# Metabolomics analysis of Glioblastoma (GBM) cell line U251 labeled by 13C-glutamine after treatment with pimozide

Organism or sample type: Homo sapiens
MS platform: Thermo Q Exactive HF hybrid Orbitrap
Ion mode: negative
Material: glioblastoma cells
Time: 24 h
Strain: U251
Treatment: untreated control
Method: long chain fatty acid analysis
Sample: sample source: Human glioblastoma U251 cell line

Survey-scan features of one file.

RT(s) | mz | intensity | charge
701 | 583.194 | 1.4e5 | 1
701 | 569.172 | 1.2e5 | 1
701 | 592.362 | 4.7e5 | 1
701 | 606.379 | 3.2e5 | 1
701 | 554.288 | 2.8e5 | 1
701 | 326.270 | 1.9e5 | 1
701 | 491.323 | 8.1e4 | -
701 | 547.181 | 8.9e4 | -
701 | 305.215 | 2.4e5 | -
701 | 691.414 | 1.4e5 | -
701 | 641.354 | 1.2e5 | 1
701 | 609.260 | 8.2e4 | -
701 | 608.393 | 9.3e4 | -
701 | 620.459 | 2.2e5 | -
701 | 619.374 | 3.8e5 | 1
702 | 526.202 | 3.0e5 | -
702 | 692.417 | 1.2e5 | -
702 | 534.328 | 1.0e5 | -
702 | 227.129 | 8.4e4 | -
702 | 785.511 | 4.7e5 | 1
702 | 263.094 | 2.8e5 | 2
702 | 496.304 | 1.4e5 | 1
702 | 310.239 | 9.3e4 | -
702 | 283.119 | 9.1e4 | -
702 | 493.029 | 8.1e4 | -
702 | 506.288 | 3.5e5 | -
702 | 777.462 | 1.3e5 | 1
702 | 527.198 | 1.3e5 | -
702 | 212.656 | 8.4e4 | -
702 | 316.778 | 7.8e4 | -
703 | 648.387 | 1.0e5 | -
703 | 507.291 | 9.6e4 | -
703 | 694.430 | 7.9e4 | -
703 | 362.169 | 2.4e5 | -
703 | 688.421 | 1.2e5 | 1
703 | 708.447 | 9.4e4 | -
703 | 391.154 | 8.3e4 | -
703 | 728.437 | 1.8e5 | -
703 | 742.452 | 1.1e5 | -
703 | 227.144 | 1.7e5 | -
704 | 610.352 | 4.6e5 | -
704 | 283.229 | 2.3e5 | -
704 | 791.355 | 1.0e5 | -
704 | 442.256 | 1.6e5 | -
704 | 419.337 | 7.7e4 | -
704 | 611.348 | 2.0e5 | 1
704 | 469.142 | 1.4e5 | -
704 | 618.379 | 1.0e5 | -
704 | 297.243 | 3.1e5 | -
704 | 391.110 | 2.0e5 | -
704 | 626.406 | 8.8e4 | -
704 | 510.284 | 2.5e5 | -
704 | 455.126 | 9.1e4 | -
704 | 709.275 | 8.2e4 | -
705 | 274.145 | 3.3e5 | 1
705 | 451.305 | 1.9e5 | 1
705 | 182.895 | 8.8e4 | -
705 | 339.219 | 1.3e5 | -
705 | 604.362 | 1.0e5 | -
705 | 298.247 | 7.9e4 | -
705 | 631.408 | 9.3e4 | 1
705 | 296.231 | 1.5e5 | -
705 | 511.286 | 8.7e4 | -
705 | 556.326 | 1.2e5 | -
705 | 386.292 | 4.1e5 | 1
705 | 594.340 | 3.5e5 | 1
705 | 526.305 | 2.9e5 | 1
705 | 608.357 | 2.5e5 | -
705 | 630.460 | 1.5e5 | -
705 | 400.307 | 2.7e5 | 1
705 | 634.474 | 2.1e5 | 1
705 | 774.489 | 1.4e5 | 1
706 | 540.321 | 2.5e5 | 1
706 | 616.443 | 2.1e5 | 1
706 | 267.197 | 1.3e5 | -
706 | 217.855 | 1.1e5 | -
706 | 297.179 | 9.1e4 | -
706 | 277.145 | 1.7e5 | -
706 | 541.371 | 8.2e4 | -
706 | 505.312 | 2.1e5 | -
706 | 554.289 | 1.2e5 | -
706 | 342.183 | 1.1e5 | -
706 | 540.367 | 2.4e5 | -
706 | 624.324 | 1.3e5 | 1
707 | 216.854 | 4.5e5 | -
707 | 530.289 | 1.8e5 | -
707 | 554.385 | 1.6e5 | -
707 | 187.098 | 1.2e5 | -
707 | 788.548 | 1.1e5 | -
707 | 551.352 | 1.3e5 | -
707 | 313.274 | 9.2e4 | -
707 | 341.179 | 4.7e5 | -
707 | 550.352 | 3.6e5 | -
707 | 386.139 | 2.4e5 | 1
707 | 564.368 | 2.3e5 | 1
707 | 385.259 | 1.6e5 | -
707 | 371.245 | 1.4e5 | -
707 | 617.376 | 9.2e4 | -
708 | 399.275 | 4.4e5 | 1
708 | 381.264 | 1.4e5 | -
708 | 492.310 | 1.0e5 | -
708 | 227.165 | 8.8e4 | -
708 | 508.304 | 2.0e5 | 1
709 | 711.420 | 5.1e5 | -
709 | 725.435 | 5.6e5 | 1
709 | 585.304 | 5.1e5 | 1
709 | 774.498 | 1.2e5 | 1
709 | 362.263 | 1.1e5 | -
709 | 606.378 | 5.2e5 | 1
709 | 347.244 | 4.5e5 | 1
709 | 650.408 | 2.2e5 | 1
709 | 712.423 | 2.0e5 | 1
709 | 313.238 | 5.2e5 | -
709 | 353.216 | 1.1e5 | -
709 | 363.267 | 8.5e4 | -
709 | 361.259 | 5.4e5 | -
709 | 270.216 | 2.6e5 | -
710 | 314.242 | 1.2e5 | -
710 | 533.289 | 1.0e5 | -
710 | 481.312 | 3.0e5 | 1
710 | 341.271 | 2.1e5 | 1
710 | 478.293 | 1.4e5 | -
711 | 728.529 | 4.3e5 | 1
711 | 477.347 | 1.1e5 | -
711 | 321.244 | 1.5e5 | -
711 | 437.291 | 8.7e4 | -
711 | 227.202 | 1.3e5 | -
711 | 557.333 | 1.2e5 | -
712 | 283.229 | 1.8e5 | 1
712 | 451.302 | 1.1e5 | -
712 | 390.265 | 1.1e5 | -
712 | 263.165 | 1.0e5 | -
712 | 211.001 | 8.1e4 | -
712 | 213.150 | 8.3e4 | -
712 | 450.299 | 4.0e5 | -
712 | 580.363 | 2.9e5 | 1
712 | 594.378 | 1.8e5 | 1
712 | 577.344 | 1.7e5 | -
712 | 583.325 | 2.9e5 | -
712 | 559.291 | 1.4e5 | -
713 | 433.097 | 2.0e5 | -
713 | 578.348 | 8.0e4 | -
713 | 545.274 | 1.2e5 | 1
713 | 582.378 | 5.4e5 | 1
713 | 584.329 | 9.6e4 | -
713 | 277.195 | 1.3e5 | -
713 | 786.533 | 8.7e4 | -
714 | 299.223 | 1.5e5 | -
714 | 635.322 | 3.9e5 | 1
714 | 443.170 | 1.2e5 | -
714 | 539.355 | 8.2e4 | -
714 | 530.325 | 8.9e4 | -
714 | 538.352 | 2.4e5 | -
714 | 378.158 | 1.7e5 | -
714 | 552.366 | 1.7e5 | -
715 | 311.259 | 5.6e5 | 1
715 | 754.454 | 1.3e5 | 1
715 | 768.470 | 8.8e4 | 1
715 | 557.290 | 9.0e4 | 1
716 | 471.380 | 1.5e5 | 1
716 | 768.569 | 1.1e5 | -
716 | 485.397 | 1.1e5 | 1
716 | 521.389 | 1.8e5 | 1
716 | 548.417 | 3.7e5 | 1
716 | 296.231 | 9.5e4 | -
716 | 250.155 | 1.0e5 | -
717 | 563.344 | 1.5e5 | 1
717 | 577.360 | 1.4e5 | -
717 | 344.173 | 1.3e5 | -
717 | 652.383 | 1.6e5 | -
717 | 573.303 | 1.5e5 | -
717 | 313.238 | 1.1e5 | -
718 | 302.168 | 1.7e5 | -
718 | 572.300 | 4.9e5 | -
718 | 369.302 | 1.0e5 | -
718 | 419.054 | 9.8e4 | -
718 | 241.574 | 8.9e4 | -
718 | 676.423 | 3.6e5 | 1
718 | 554.325 | 2.6e5 | 1
718 | 381.264 | 1.5e5 | -
718 | 480.273 | 1.4e5 | -
719 | 371.245 | 3.6e5 | 1
719 | 662.405 | 1.2e5 | -
719 | 385.260 | 3.3e5 | 1
719 | 620.395 | 8.5e4 | -
719 | 622.413 | 2.2e5 | -
719 | 368.130 | 8.4e4 | -
719 | 285.244 | 8.5e4 | -
720 | 229.200 | 8.6e4 | -
720 | 241.160 | 7.7e4 | -
720 | 690.440 | 1.4e5 | -
721 | 642.379 | 8.6e4 | -
721 | 404.302 | 2.0e5 | 1
721 | 397.273 | 9.3e4 | -
721 | 528.310 | 2.5e5 | 1
721 | 661.505 | 1.1e5 | 1
721 | 367.190 | 1.4e5 | 1
721 | 365.237 | 8.8e4 | -
721 | 415.271 | 8.4e4 | -
722 | 345.208 | 2.0e5 | -
722 | 381.205 | 9.1e4 | -
722 | 550.396 | 8.2e4 | -
722 | 270.216 | 4.0e5 | -
722 | 317.213 | 1.0e5 | -
723 | 631.497 | 1.0e5 | 1
723 | 591.293 | 7.9e4 | -
723 | 283.228 | 1.5e5 | -
723 | 523.350 | 8.0e4 | -
723 | 321.243 | 1.6e5 | -
723 | 664.382 | 8.2e4 | -
723 | 342.265 | 5.6e5 | 1
723 | 519.149 | 2.4e5 | -
724 | 249.580 | 8.7e4 | -
724 | 374.292 | 3.9e5 | 1
724 | 483.152 | 1.6e5 | 1
724 | 609.215 | 1.4e5 | -
724 | 533.289 | 2.1e5 | -
724 | 499.166 | 1.8e5 | 1
724 | 367.264 | 1.4e5 | -
724 | 577.278 | 8.0e4 | -
724 | 354.247 | 1.3e5 | -
724 | 520.153 | 8.4e4 | -
724 | 476.360 | 9.6e4 | -
725 | 666.399 | 1.8e5 | -
725 | 616.364 | 1.0e5 | -
725 | 644.359 | 3.3e5 | 1
725 | 658.372 | 1.9e5 | 1
725 | 599.320 | 1.1e5 | 1
725 | 298.247 | 4.0e5 | -
726 | 485.279 | 4.6e5 | 1
726 | 680.416 | 9.8e4 | -
726 | 430.391 | 3.9e5 | 1
726 | 384.276 | 2.1e5 | -
726 | 444.406 | 1.5e5 | 1
726 | 416.375 | 3.6e5 | 1
726 | 337.185 | 2.7e5 | 1
726 | 754.455 | 1.2e5 | -
726 | 533.165 | 1.0e5 | 1
727 | 548.297 | 2.6e5 | -
727 | 611.402 | 1.2e5 | -
727 | 597.386 | 1.1e5 | -
727 | 375.201 | 1.1e5 | -
727 | 622.373 | 9.6e4 | 1
727 | 303.200 | 1.9e5 | 1
727 | 580.236 | 2.1e5 | 1
727 | 379.216 | 8.3e4 | -
727 | 562.313 | 1.8e5 | -
727 | 214.190 | 1.8e5 | -
727 | 353.217 | 1.4e5 | 1
727 | 352.177 | 8.2e4 | -
727 | 554.290 | 2.2e5 | -
727 | 256.087 | 2.1e5 | -
727 | 549.300 | 8.4e4 | -
728 | 255.590 | 5.7e5 | -
728 | 529.305 | 4.6e5 | -
728 | 243.197 | 9.8e4 | -
728 | 341.179 | 4.0e5 | 1
728 | 678.400 | 1.4e5 | 1
728 | 513.182 | 1.2e5 | 1
728 | 305.215 | 8.1e4 | -
728 | 277.145 | 1.2e5 | -
728 | 281.213 | 8.1e4 | -
728 | 653.379 | 2.5e5 | -
728 | 453.297 | 1.7e5 | 1
728 | 414.269 | 9.0e4 | -
728 | 557.290 | 1.0e5 | -
728 | 276.160 | 1.5e5 | -
729 | 475.175 | 8.4e4 | -
729 | 321.244 | 8.0e4 | -
729 | 654.380 | 7.7e4 | -
729 | 323.145 | 1.0e5 | -
729 | 506.361 | 8.8e4 | 1
729 | 397.307 | 1.7e5 | -
729 | 723.501 | 9.6e4 | -
729 | 354.302 | 8.1e4 | -
729 | 625.328 | 8.4e4 | -
730 | 323.260 | 1.7e5 | 1
730 | 271.228 | 8.5e4 | -
730 | 596.335 | 2.9e5 | -
730 | 273.186 | 1.2e5 | -
730 | 428.284 | 1.0e5 | -
730 | 591.337 | 1.6e5 | -
730 | 577.270 | 1.1e5 | -
730 | 406.264 | 1.1e5 | -
730 | 508.341 | 9.6e4 | -
730 | 487.255 | 8.9e4 | -
731 | 540.337 | 3.9e5 | 1
731 | 513.320 | 3.7e5 | 1
731 | 327.253 | 3.5e5 | 1
731 | 605.352 | 2.6e5 | -
731 | 565.363 | 2.3e5 | 1
731 | 597.338 | 9.9e4 | -
731 | 445.297 | 8.6e4 | -
731 | 595.279 | 5.0e5 | 1
731 | 554.327 | 3.9e5 | 1
731 | 640.293 | 1.5e5 | 1
731 | 650.366 | 1.3e5 | -
732 | 371.292 | 8.1e4 | -
732 | 416.375 | 2.6e5 | -
732 | 300.263 | 1.5e5 | -
732 | 578.363 | 1.3e5 | -
732 | 402.359 | 2.5e5 | 1
732 | 430.391 | 1.3e5 | -
732 | 533.289 | 3.3e5 | -
732 | 619.375 | 2.2e5 | -
732 | 573.333 | 9.4e4 | -
733 | 563.345 | 4.0e5 | 1
733 | 632.395 | 3.7e5 | 1
733 | 577.360 | 3.8e5 | -
733 | 239.202 | 9.6e4 | -
733 | 618.380 | 5.1e5 | -
733 | 673.360 | 4.1e5 | -
733 | 381.247 | 3.4e5 | -
733 | 692.417 | 2.6e5 | 1
733 | 418.155 | 1.8e5 | -
733 | 706.433 | 1.5e5 | 1
733 | 534.292 | 1.0e5 | -
733 | 293.212 | 8.6e4 | -
733 | 432.243 | 3.9e5 | -
733 | 264.160 | 2.0e5 | 1
733 | 432.170 | 1.9e5 | -
734 | 676.424 | 1.1e5 | -
734 | 382.251 | 8.0e4 | -
734 | 414.269 | 9.7e4 | -
734 | 408.191 | 1.4e5 | -
734 | 580.269 | 1.2e5 | -
734 | 475.176 | 1.1e5 | -
734 | 674.363 | 1.7e5 | -
734 | 656.395 | 1.2e5 | -
734 | 723.501 | 3.0e5 | -
734 | 347.260 | 7.8e4 | -
734 | 642.380 | 1.7e5 | -
735 | 497.230 | 2.0e5 | 1
735 | 724.505 | 1.4e5 | 1
735 | 561.271 | 1.0e5 | 1
735 | 556.268 | 1.8e5 | -
735 | 433.245 | 1.1e5 | -
735 | 575.286 | 8.8e4 | 1
735 | 506.325 | 2.8e5 | 1
735 | 636.326 | 2.5e5 | 1
736 | 545.276 | 9.2e4 | -
736 | 405.286 | 3.5e5 | 1
736 | 506.362 | 9.4e4 | -
736 | 559.291 | 8.5e4 | -
736 | 419.302 | 3.0e5 | 1
736 | 410.162 | 9.4e4 | -
736 | 319.228 | 1.7e5 | -
737 | 465.102 | 1.6e5 | -
737 | 385.307 | 9.1e4 | -
738 | 650.443 | 3.5e5 | 1
738 | 398.165 | 8.7e4 | -
738 | 430.297 | 1.3e5 | -
738 | 416.280 | 2.0e5 | -
739 | 594.378 | 2.4e5 | 1
739 | 608.395 | 1.6e5 | 1
739 | 283.228 | 1.5e5 | -
739 | 666.400 | 1.5e5 | -
739 | 459.311 | 1.2e5 | -
739 | 648.390 | 9.8e4 | 1
739 | 431.292 | 4.4e5 | -
739 | 506.289 | 1.5e5 | 1
739 | 699.248 | 1.2e5 | -
739 | 464.376 | 9.0e4 | -
739 | 450.359 | 8.3e4 | 1
739 | 438.269 | 1.7e5 | 1
739 | 681.327 | 8.8e4 | -
739 | 667.309 | 8.0e4 | -
740 | 432.295 | 1.1e5 | -
740 | 339.219 | 8.0e4 | -
741 | 692.418 | 1.9e5 | -
741 | 625.328 | 1.2e5 | -
741 | 463.345 | 7.9e4 | -
742 | 521.334 | 3.6e5 | 1
742 | 535.349 | 2.9e5 | 1
742 | 271.192 | 1.9e5 | -
742 | 333.221 | 1.5e5 | -
742 | 678.399 | 1.0e5 | -
742 | 347.260 | 1.4e5 | -
743 | 629.332 | 1.2e5 | 1
743 | 598.313 | 1.5e5 | -
743 | 250.190 | 1.4e5 | -
743 | 548.432 | 1.2e5 | 1
743 | 612.328 | 1.7e5 | 1
743 | 630.252 | 1.2e5 | 1
743 | 611.322 | 2.2e5 | -
743 | 341.214 | 1.3e5 | 1
744 | 480.310 | 1.2e5 | 1
744 | 251.203 | 8.3e4 | -
744 | 623.415 | 1.5e5 | 1
744 | 438.269 | 1.4e5 | -
744 | 321.244 | 1.3e5 | -
744 | 388.308 | 1.9e5 | -
744 | 505.389 | 7.8e4 | 1
744 | 388.279 | 1.6e5 | -
745 | 564.428 | 1.5e5 | -
745 | 402.323 | 1.3e5 | -
745 | 381.247 | 5.6e5 | 1
745 | 521.277 | 1.5e5 | -
745 | 389.283 | 8.3e4 | -
745 | 285.244 | 3.1e5 | 1
